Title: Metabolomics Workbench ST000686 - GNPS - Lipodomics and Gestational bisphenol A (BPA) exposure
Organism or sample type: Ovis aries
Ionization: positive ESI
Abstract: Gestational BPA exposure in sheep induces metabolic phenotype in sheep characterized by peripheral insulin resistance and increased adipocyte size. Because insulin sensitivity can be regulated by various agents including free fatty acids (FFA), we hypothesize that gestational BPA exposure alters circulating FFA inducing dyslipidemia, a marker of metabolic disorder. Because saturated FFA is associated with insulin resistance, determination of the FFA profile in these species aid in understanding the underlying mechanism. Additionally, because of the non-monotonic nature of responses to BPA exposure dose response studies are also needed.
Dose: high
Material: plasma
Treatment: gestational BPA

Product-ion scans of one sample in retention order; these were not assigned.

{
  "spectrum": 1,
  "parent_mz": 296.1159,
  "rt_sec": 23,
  "mz": [96.921,98.919,104.105,114.892,116.891,149.026,154.887,156.041,180.097,214.836,236.039,236.881,236.994,238.880],
  "intensity": [999,583,199,664,585,230,132,154,505,390,193,497,389,802]
}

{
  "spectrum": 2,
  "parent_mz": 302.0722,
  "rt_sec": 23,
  "mz": [80.949,104.991,112.895,136.939,137.943,138.937,170.854,186.993,218.941,219.946,220.069,220.908,220.940,244.954],
  "intensity": [167,71,440,999,470,988,75,84,146,317,90,157,306,195]
}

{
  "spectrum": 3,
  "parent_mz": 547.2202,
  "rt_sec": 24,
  "mz": [120.966,136.940,186.994,202.969,218.943,268.999,284.972,292.876,300.946,366.976,382.949,448.979,464.953],
  "intensity": [90,581,31,418,452,55,947,44,999,114,424,386,668]
}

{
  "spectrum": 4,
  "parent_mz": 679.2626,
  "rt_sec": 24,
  "mz": [136.940,218.942,268.998,292.874,300.944,302.944,316.920,318.917,433.007,482.926,498.902,515.010,578.902,581.905],
  "intensity": [568,401,644,395,313,296,508,546,537,368,435,999,336,595]
}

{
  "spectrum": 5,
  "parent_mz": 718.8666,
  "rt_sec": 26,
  "mz": [112.896,136.940,218.943,276.902,292.875,300.946,316.921,440.909,456.882,522.914,538.884,554.857,620.887,718.863],
  "intensity": [124,162,172,400,696,224,225,215,461,129,515,410,324,999]
}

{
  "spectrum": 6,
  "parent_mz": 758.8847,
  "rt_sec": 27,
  "mz": [136.940,218.943,234.917,300.947,316.921,398.924,464.953,480.927,496.900,562.930,578.905,594.879,660.908,758.884],
  "intensity": [189,306,162,505,779,278,125,677,355,357,854,220,364,999]
}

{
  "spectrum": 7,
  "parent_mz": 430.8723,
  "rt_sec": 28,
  "mz": [136.940,234.916,251.029,332.895,430.873],
  "intensity": [860,999,58,684,64]
}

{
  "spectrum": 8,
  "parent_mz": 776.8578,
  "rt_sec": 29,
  "mz": [284.970,316.920,318.918,398.925,498.901,499.089,580.903,596.881,618.842,678.848,678.877,678.969,716.821,776.849],
  "intensity": [209,392,367,234,248,465,352,386,270,300,279,294,547,999]
}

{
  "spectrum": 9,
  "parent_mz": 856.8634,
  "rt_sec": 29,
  "mz": [234.915,300.946,316.919,398.925,480.926,496.898,578.903,594.875,660.904,676.879,677.221,758.799,758.880,856.861],
  "intensity": [373,425,656,665,548,576,511,290,303,542,309,436,904,999]
}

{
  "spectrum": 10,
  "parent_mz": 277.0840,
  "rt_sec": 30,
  "mz": [96.926,112.896,115.037,121.104,136.941,149.133,157.050,185.128,194.903,203.101,231.078,235.169,242.182,277.083],
  "intensity": [102,297,21,16,25,17,78,11,11,12,12,12,20,999]
}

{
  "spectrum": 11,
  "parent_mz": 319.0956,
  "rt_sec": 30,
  "mz": [94.930,105.073,136.940,138.938,160.900,176.875,189.163,218.942,220.941,236.913,274.910,283.201,301.215,319.095],
  "intensity": [95,27,316,583,46,36,37,133,284,137,108,24,81,999]
}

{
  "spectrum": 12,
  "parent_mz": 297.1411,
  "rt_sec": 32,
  "mz": [105.070,133.065,151.075,223.133,261.183,279.125,279.158,279.234,297.140],
  "intensity": [67,999,40,55,33,93,39,84,666]
}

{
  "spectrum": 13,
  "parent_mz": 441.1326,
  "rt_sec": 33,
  "mz": [112.896,119.085,133.063,135.083,260.934,276.901,277.116,298.954,343.104,380.918,380.961,423.326,424.340,441.131],
  "intensity": [35,477,22,30,25,113,43,27,29,31,57,32,54,999]
}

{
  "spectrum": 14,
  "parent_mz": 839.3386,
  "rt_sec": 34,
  "mz": [425.135,453.167,839.341],
  "intensity": [261,999,130]
}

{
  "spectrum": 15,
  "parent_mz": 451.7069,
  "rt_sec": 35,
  "mz": [239.147,395.104,435.165,437.195],
  "intensity": [101,173,182,999]
}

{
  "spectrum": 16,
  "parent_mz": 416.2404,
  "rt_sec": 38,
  "mz": [119.086,120.090,135.081],
  "intensity": [999,611,36]
}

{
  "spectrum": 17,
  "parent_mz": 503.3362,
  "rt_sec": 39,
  "mz": [88.077,88.113,89.080,89.117,119.086,120.089,135.081,136.084,281.139,282.142,415.213,416.215],
  "intensity": [999,999,207,226,374,177,96,40,54,45,121,722]
}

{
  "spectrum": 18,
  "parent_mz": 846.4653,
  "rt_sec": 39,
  "mz": [119.086,281.139,415.212,432.239],
  "intensity": [125,61,999,491]
}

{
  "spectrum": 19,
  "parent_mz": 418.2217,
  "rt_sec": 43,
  "mz": [119.086,120.089,121.093,122.096,135.080,136.084,418.221],
  "intensity": [914,829,259,41,30,29,999]
}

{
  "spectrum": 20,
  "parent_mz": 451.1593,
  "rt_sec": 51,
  "mz": [165.030,175.014,231.076,275.068,321.024,331.129,337.118,339.039,377.090,387.195,391.164,395.101,433.153,451.161],
  "intensity": [27,51,23,25,27,155,27,29,58,66,69,189,61,999]
}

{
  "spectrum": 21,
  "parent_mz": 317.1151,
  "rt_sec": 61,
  "mz": [57.072,69.070,72.088,133.063,148.115,246.228,250.185,256.964,264.240,268.200,274.975,282.251,300.261,317.115],
  "intensity": [28,28,23,31,33,53,21,205,76,62,106,464,218,999]
}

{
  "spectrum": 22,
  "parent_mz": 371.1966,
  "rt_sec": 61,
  "mz": [59.063,119.085,129.054,157.100,175.015,185.131,231.076,241.178,259.070,268.263,311.191,314.139,315.136,371.198],
  "intensity": [421,52,68,52,407,28,97,55,130,87,58,55,759,999]
}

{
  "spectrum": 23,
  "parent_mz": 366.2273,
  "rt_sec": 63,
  "mz": [88.077,88.114,244.104,265.147,283.156,349.297,366.230],
  "intensity": [638,999,31,198,70,42,122]
}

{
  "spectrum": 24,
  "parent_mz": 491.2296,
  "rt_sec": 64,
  "mz": [59.062,149.095,265.147,267.040,311.187,323.104,371.158,371.230,379.166,432.213,435.170,435.239,474.327,491.235],
  "intensity": [82,60,27,242,58,177,380,127,192,51,34,69,143,999]
}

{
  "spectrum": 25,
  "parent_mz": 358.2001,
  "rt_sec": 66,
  "mz": [91.053,149.024,152.062,205.086,229.038,253.144,256.965,274.976,281.247,309.215,309.242,313.145,341.094,358.200],
  "intensity": [157,264,139,211,88,111,616,113,88,164,314,327,699,999]
}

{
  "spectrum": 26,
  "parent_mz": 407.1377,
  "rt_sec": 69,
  "mz": [88.118,126.021,293.175,305.209,343.225,344.298,347.149,351.092,390.271,407.137],
  "intensity": [18,10,8,16,35,26,209,96,46,999]
}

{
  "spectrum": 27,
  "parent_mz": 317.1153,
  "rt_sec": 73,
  "mz": [98.975,119.084,120.091,149.132,196.950,230.172,246.234,256.963,264.242,271.196,282.250,282.265,300.261,317.114],
  "intensity": [29,20,15,22,45,21,43,192,22,30,26,12,24,999]
}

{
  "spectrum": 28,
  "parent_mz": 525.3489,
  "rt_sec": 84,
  "mz": [104.107,160.020,184.071,465.145,466.268,525.350],
  "intensity": [24,45,16,25,311,999]
}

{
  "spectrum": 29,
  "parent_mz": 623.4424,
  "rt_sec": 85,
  "mz": [104.108,297.175,323.195,345.182,542.326,563.300,566.316,621.375,621.473,623.437],
  "intensity": [152,9,156,11,10,8,13,14,6,999]
}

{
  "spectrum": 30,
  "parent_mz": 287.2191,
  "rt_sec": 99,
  "mz": [121.100,131.084,149.131,185.036,199.168,222.875,223.119,227.162,249.022,249.241,251.200,255.195,269.229,287.222],
  "intensity": [194,405,324,240,249,659,396,999,418,279,420,978,580,299]
}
